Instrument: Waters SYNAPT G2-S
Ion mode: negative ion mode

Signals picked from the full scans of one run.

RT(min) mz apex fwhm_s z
5.31 520.849 1.7e2 7 -
5.31 252.938 1.5e2 7 -
5.34 195.064 6.8e2 8 -
5.34 173.082 5.0e2 7 -
5.34 786.839 3.2e2 26 -
5.34 250.965 2.9e2 27 -
5.34 451.883 2.7e2 36 -
5.34 226.966 2.5e2 42 -
5.34 186.874 2.5e2 33 -
5.34 614.809 2.1e2 11 -
5.34 812.799 2.0e2 31 -
5.34 294.886 1.5e2 9 -
5.36 314.907 7.6e2 31 -
5.36 390.893 3.2e2 34 -
5.36 407.849 3.2e2 53 -
5.36 452.877 2.7e2 12 -
5.36 148.957 2.5e2 29 -
5.36 332.880 2.4e2 16 -
5.36 276.948 2.3e2 6 -
5.36 838.751 2.2e2 16 -
5.36 350.883 1.5e2 11 -
5.38 722.829 5.0e2 28 -
5.38 580.833 4.0e2 7 -
5.38 226.877 3.8e2 65 -
5.38 686.813 3.6e2 14 -
5.38 447.909 2.0e2 12 -
5.39 262.927 5.1e2 16 -
5.39 284.931 4.0e2 19 -
5.39 570.888 3.3e2 29 -
5.39 376.882 3.1e2 15 -
5.39 167.918 2.8e2 27 -
5.39 237.871 2.2e2 15 -
5.39 487.223 1.9e2 12 -
5.39 558.789 1.6e2 12 -
5.39 588.851 1.6e2 15 -
5.41 790.815 3.1e2 32 -
5.41 529.789 2.9e2 22 -
5.41 132.928 2.3e2 22 -
5.41 262.851 2.1e2 11 -
5.41 412.861 2.1e2 14 -
5.41 268.867 1.8e2 20 -
5.41 818.774 1.7e2 7 -
5.43 104.954 4.8e2 21 -
5.43 618.826 4.3e2 11 -
5.43 754.802 3.2e2 29 -
5.43 159.894 2.6e2 9 -
5.43 184.950 2.4e2 17 -
5.43 244.879 1.9e2 9 -
5.44 303.847 3.3e2 14 -
5.44 280.967 2.6e2 16 -
5.44 792.856 2.5e2 15 -
5.44 318.950 2.5e2 5 -
5.44 598.845 2.1e2 21 -
5.44 556.858 2.0e2 10 -
5.46 670.818 3.5e2 9 -
5.46 86.977 2.9e2 22 -
5.46 214.913 2.9e2 10 -
5.46 564.872 2.6e2 44 -
5.46 528.821 2.1e2 9 -
5.46 678.787 2.0e2 11 -
5.46 417.843 2.0e2 9 -
5.46 598.811 1.6e2 9 -
5.48 566.810 3.3e2 24 -
5.48 292.890 3.1e2 24 -
5.48 580.863 2.9e2 15 -
5.48 86.987 2.7e2 8 -
5.48 120.938 2.7e2 44 -
5.48 320.886 2.7e2 26 -
5.48 544.828 2.4e2 11 -
5.48 358.936 2.1e2 7 -
5.48 196.921 1.8e2 20 -
5.50 322.905 5.6e2 8 -
5.50 496.883 4.2e2 18 -
5.50 176.961 2.8e2 32 -
5.52 284.267 6.1e2 58 -
5.52 494.908 3.9e2 45 -
5.52 354.924 3.5e2 28 -
5.52 258.918 3.3e2 10 -
5.52 822.788 2.8e2 41 -
5.52 478.845 1.9e2 18 -
5.52 656.836 1.4e2 14 -
5.54 368.888 5.6e2 16 -
5.54 578.867 4.3e2 34 -
5.54 254.924 4.3e2 9 -
5.54 326.903 3.6e2 18 -
5.54 263.051 3.5e2 21 -
5.54 602.863 3.4e2 40 -
5.54 664.831 2.5e2 11 -
5.54 557.790 2.4e2 23 -
5.54 480.844 2.4e2 13 -
5.54 317.880 1.6e2 12 -
5.54 748.785 1.4e2 8 -
5.56 289.885 6.8e2 51 -
5.56 173.082 5.2e2 10 -
5.56 434.904 3.6e2 15 -
5.56 240.871 3.5e2 21 -
5.56 738.793 3.5e2 18 -
5.56 468.891 3.0e2 9 -
5.56 504.863 2.9e2 14 -
5.56 644.842 2.5e2 15 -
5.56 453.928 2.1e2 7 -
5.56 132.868 1.9e2 7 -
5.56 456.860 1.8e2 16 -
5.56 352.254 1.8e2 9 -
5.56 360.874 1.3e2 12 -
5.58 248.899 3.9e2 10 -
5.58 218.984 3.7e2 10 -
5.58 385.190 2.8e2 29 -
5.58 796.834 2.5e2 27 -
5.58 211.908 2.5e2 38 -
5.58 684.809 2.4e2 10 -
5.58 806.781 2.0e2 27 -
5.58 560.857 1.8e2 11 -
5.59 276.950 2.9e2 12 -
5.59 570.880 2.8e2 7 -
5.59 234.872 2.8e2 23 -
5.59 134.865 2.7e2 18 -
5.59 589.897 2.7e2 13 -
5.59 210.905 2.4e2 22 -
5.59 489.799 1.8e2 7 -
5.61 170.944 4.4e2 71 -
5.61 397.858 3.5e2 12 -
5.61 358.872 3.3e2 11 -
5.61 365.885 3.0e2 21 -
5.61 558.883 2.8e2 25 -
5.61 410.858 2.8e2 22 -
5.61 344.874 2.6e2 30 -
5.61 598.857 2.6e2 8 -
5.61 475.835 2.4e2 19 -
5.61 160.893 2.3e2 22 -
5.61 572.847 2.2e2 6 -
5.61 536.878 2.1e2 11 -
5.63 376.878 3.8e2 24 -
5.63 192.930 2.5e2 9 -
5.63 760.815 1.8e2 11 -
5.63 842.762 1.5e2 9 -
5.64 244.885 5.0e2 13 -
5.64 724.869 4.0e2 16 -
5.64 360.973 3.2e2 57 -
5.64 562.897 2.7e2 18 -
5.64 344.934 2.6e2 29 -
5.64 458.874 2.5e2 14 -
5.64 692.825 2.3e2 9 -
5.64 487.226 2.2e2 4 -
5.64 634.793 2.1e2 23 -
5.66 376.906 4.7e2 14 -
5.66 328.903 2.9e2 6 -
5.66 521.908 2.8e2 17 -
5.66 618.832 2.3e2 15 -
5.66 670.845 2.2e2 15 -
5.66 236.870 2.1e2 11 -
5.66 792.855 2.0e2 14 -
5.66 303.842 1.7e2 9 -
5.68 317.951 6.3e2 39 -
5.68 218.982 4.5e2 23 -
5.68 519.871 3.1e2 23 -
5.68 159.103 2.6e2 13 -
5.68 540.851 1.4e2 6 -
5.71 368.889 4.4e2 23 -
5.71 453.925 4.3e2 19 -
5.71 436.875 3.6e2 21 -
5.71 358.935 3.2e2 31 -
5.71 530.862 2.7e2 22 -
5.71 330.897 2.4e2 12 -
5.71 412.860 2.0e2 10 -
5.71 610.805 1.9e2 10 -
5.71 874.763 1.8e2 11 -
5.71 744.769 1.7e2 8 -
5.72 208.961 5.7e2 47 -
5.72 232.914 3.3e2 6 -
5.72 246.920 3.0e2 16 -
5.72 280.968 3.0e2 12 -
5.72 595.168 2.8e2 24 -
5.72 281.248 2.7e2 39 -
5.72 396.893 2.0e2 7 -
5.72 614.817 1.9e2 12 -
5.72 684.802 1.5e2 7 -
5.74 498.827 3.7e2 12 -
5.74 430.836 3.6e2 10 -
5.74 324.222 3.5e2 15 -
5.74 476.841 2.4e2 24 -
5.74 280.963 2.2e2 13 -
5.74 320.925 1.9e2 7 -
5.76 104.954 4.4e2 12 -
5.76 300.909 4.3e2 12 -
5.76 318.950 2.3e2 15 -
5.76 680.799 1.8e2 5 -
5.78 648.827 5.0e2 6 -
5.78 660.862 3.6e2 10 -
5.78 612.812 3.3e2 12 -
5.78 380.923 2.2e2 12 -
5.78 508.840 2.2e2 16 -
5.78 246.936 1.7e2 8 -
5.78 678.800 1.6e2 10 -
5.79 137.025 4.9e2 17 -
5.79 536.881 2.8e2 20 -
5.79 589.898 2.5e2 42 -
5.79 226.965 2.4e2 13 -
5.79 294.885 2.4e2 14 -
5.79 526.850 2.3e2 13 -
5.79 514.853 2.3e2 14 -
5.79 572.849 1.9e2 4 -
5.79 352.857 1.8e2 6 -
5.79 117.929 1.2e2 10 -
5.81 322.891 3.5e2 20 -
5.81 435.853 3.2e2 17 -
5.81 512.878 2.8e2 46 -
5.81 528.822 2.1e2 8 -
5.81 760.817 1.9e2 14 -
5.81 350.883 1.7e2 12 -
5.83 240.929 5.5e2 98 -
5.83 322.905 3.8e2 16 -
5.83 748.781 3.2e2 16 -
5.83 444.891 2.7e2 7 -
5.83 184.950 2.3e2 15 -
5.84 249.964 6.7e2 65 -
5.84 512.851 6.2e2 107 -
5.84 528.859 5.1e2 59 -
5.84 379.920 4.0e2 24 -
5.84 279.857 3.1e2 25 -
5.84 340.870 2.9e2 13 -
5.84 838.754 2.7e2 10 -
5.84 468.853 1.6e2 10 -
5.84 676.824 1.5e2 8 -
5.86 292.891 4.4e2 26 -
5.86 529.789 2.9e2 7 -
5.86 526.864 2.2e2 11 -
5.86 288.915 2.0e2 12 -
5.86 317.879 1.7e2 8 -
5.89 157.012 6.3e2 9 -
5.89 430.838 5.3e2 7 -
5.89 724.874 2.8e2 10 -
5.89 604.870 2.6e2 54 -
5.89 452.878 2.4e2 14 -
5.89 507.807 2.2e2 19 -
5.89 194.941 2.1e2 36 -
5.89 670.802 1.8e2 9 -
5.89 664.835 1.8e2 12 -
5.91 556.880 3.1e2 20 -
5.91 146.939 2.7e2 47 -
5.91 396.887 2.1e2 8 -
5.92 534.840 6.0e2 38 -
5.92 229.940 4.7e2 13 -
5.92 502.904 4.4e2 8 -
5.92 248.900 2.5e2 6 -
5.94 157.088 5.6e2 4 -
5.94 602.861 4.9e2 17 -
5.94 206.898 3.2e2 58 -
5.94 160.976 3.0e2 8 -
5.94 276.948 2.9e2 24 -
5.94 216.944 2.7e2 15 -
5.94 624.843 2.3e2 13 -
5.94 630.882 2.2e2 6 -
5.94 858.798 2.1e2 18 -
5.94 770.771 1.6e2 15 -
5.96 592.872 7.0e2 40 -
5.96 354.923 2.9e2 57 -
5.96 150.938 2.6e2 63 -
5.98 243.946 4.0e2 19 -
5.98 166.924 3.2e2 36 -
5.98 716.808 2.8e2 16 -
5.98 460.836 2.8e2 52 -
5.98 167.918 2.5e2 23 -
5.98 165.980 1.9e2 13 -
5.98 456.859 1.8e2 9 -
5.99 176.961 3.4e2 10 -
5.99 232.914 2.6e2 31 -
5.99 134.866 2.2e2 25 -
5.99 708.797 1.7e2 21 -
6.01 290.885 3.0e2 9 -
6.01 534.871 2.8e2 8 -
6.01 670.816 2.5e2 26 -
6.01 358.873 2.3e2 28 -
6.01 507.808 1.6e2 5 -
6.01 152.915 1.6e2 7 -
6.01 280.920 1.4e2 12 -
6.03 322.904 3.7e2 13 -
6.03 602.821 3.4e2 6 -
6.03 372.900 3.1e2 28 -
6.03 544.822 2.7e2 20 -
6.03 475.837 2.5e2 20 -
6.03 400.866 2.2e2 7 -
6.03 186.874 2.1e2 10 -
6.03 526.854 2.0e2 9 -
6.04 137.024 5.3e2 20 -
6.04 178.052 4.8e2 8 -
6.04 460.868 3.7e2 14 -
6.04 86.977 3.3e2 28 -
6.04 790.816 3.0e2 11 -
6.04 410.857 3.0e2 31 -
6.04 144.047 2.6e2 7 -
6.04 412.858 2.2e2 19 -
6.04 280.966 2.0e2 19 -
6.04 608.833 2.0e2 12 -
6.04 435.854 1.4e2 11 -
6.07 366.933 4.6e2 7 -
6.07 444.892 3.2e2 52 -
6.07 320.924 3.2e2 17 -
6.07 487.225 2.2e2 21 -
6.07 385.874 1.6e2 7 -
6.09 502.897 4.4e2 29 -
6.09 570.891 2.4e2 18 -
6.09 792.856 2.4e2 19 -
6.09 161.894 2.0e2 11 -
6.11 434.912 6.4e2 9 -
6.11 324.897 3.6e2 14 -
6.11 342.872 3.2e2 18 -
6.12 254.916 5.8e2 7 -
6.12 311.934 3.1e2 15 -
6.12 610.805 2.6e2 8 -
6.12 646.855 2.4e2 15 -
6.12 716.820 2.3e2 10 -
6.12 419.238 1.4e2 7 -
6.14 596.845 4.7e2 11 -
6.14 244.888 4.7e2 33 -
6.14 451.885 2.5e2 11 -
6.14 262.929 2.2e2 11 -
6.14 228.892 2.2e2 16 -
6.14 160.977 2.1e2 7 -
6.14 159.894 2.0e2 4 -
6.14 211.908 1.5e2 6 -
6.16 602.827 3.1e2 38 -
6.16 332.881 3.0e2 28 -
6.16 160.893 2.6e2 22 -
6.16 148.957 2.6e2 21 -
6.16 400.867 2.6e2 10 -
6.16 340.867 2.3e2 16 -
6.16 229.942 2.2e2 10 -
6.16 370.884 1.8e2 9 -
6.18 254.927 4.9e2 8 -
6.18 394.890 3.6e2 19 -
6.18 519.871 2.7e2 23 -
6.18 132.868 2.6e2 28 -
6.18 468.894 2.5e2 13 -
6.18 540.815 2.1e2 9 -
6.19 254.906 4.2e2 14 -
6.19 416.894 4.0e2 10 -
6.19 303.846 3.1e2 35 -
6.19 488.891 2.9e2 50 -
6.19 436.877 2.2e2 29 -
6.19 268.868 2.0e2 18 -
6.19 552.868 1.8e2 7 -
6.19 234.873 1.8e2 5 -
6.19 465.848 1.8e2 14 -
6.21 578.866 4.4e2 9 -
6.21 459.194 4.4e2 42 -
6.21 240.870 3.2e2 23 -
6.21 466.851 3.1e2 6 -
6.21 478.844 3.1e2 12 -
6.21 288.953 1.9e2 27 -
6.23 392.885 4.6e2 43 -
6.23 572.850 3.1e2 9 -
6.23 595.169 2.0e2 9 -
6.26 466.857 4.0e2 28 -
6.26 790.819 3.4e2 11 -
6.26 271.874 2.9e2 14 -
6.26 176.960 2.7e2 10 -
6.26 344.875 2.5e2 10 -
6.26 453.177 2.4e2 14 -
6.26 515.895 2.3e2 21 -
6.26 354.896 1.9e2 22 -
6.26 598.849 1.9e2 9 -
6.27 444.865 5.8e2 44 -
6.27 300.914 2.6e2 8 -
6.27 192.929 1.9e2 13 -
6.29 534.873 4.7e2 11 -
6.29 322.907 3.1e2 22 -
6.29 608.840 2.0e2 11 -
6.29 562.895 1.8e2 7 -
6.31 89.025 4.3e2 14 -
6.31 318.952 3.9e2 18 -
6.31 566.809 3.1e2 13 -
6.31 670.849 2.0e2 16 -
6.31 456.891 1.9e2 9 -
6.31 498.825 1.9e2 9 -
6.32 718.851 3.2e2 6 -
6.32 496.945 2.4e2 9 -
6.32 468.855 1.9e2 7 -
6.32 320.922 1.7e2 9 -
6.34 125.098 5.1e2 11 -
6.34 250.965 2.4e2 17 -
6.34 210.906 1.9e2 12 -
6.36 345.054 6.7e2 10 -
6.36 271.050 5.1e2 8 -
6.36 413.041 4.4e2 9 -
6.36 158.979 4.3e2 27 -
6.36 181.976 3.4e2 14 -
6.36 339.036 3.4e2 6 -
6.36 176.961 2.7e2 8 -
6.36 502.904 2.4e2 8 -
6.36 738.794 2.3e2 17 -
6.36 664.828 2.3e2 35 -
6.36 676.826 1.5e2 9 -
6.38 385.190 3.8e2 16 -
6.38 612.809 2.1e2 13 -
6.38 508.838 2.0e2 27 -
6.39 138.020 5.5e2 7 -
6.39 332.879 4.3e2 12 -
6.39 176.930 3.8e2 29 -
6.39 120.937 2.3e2 9 -
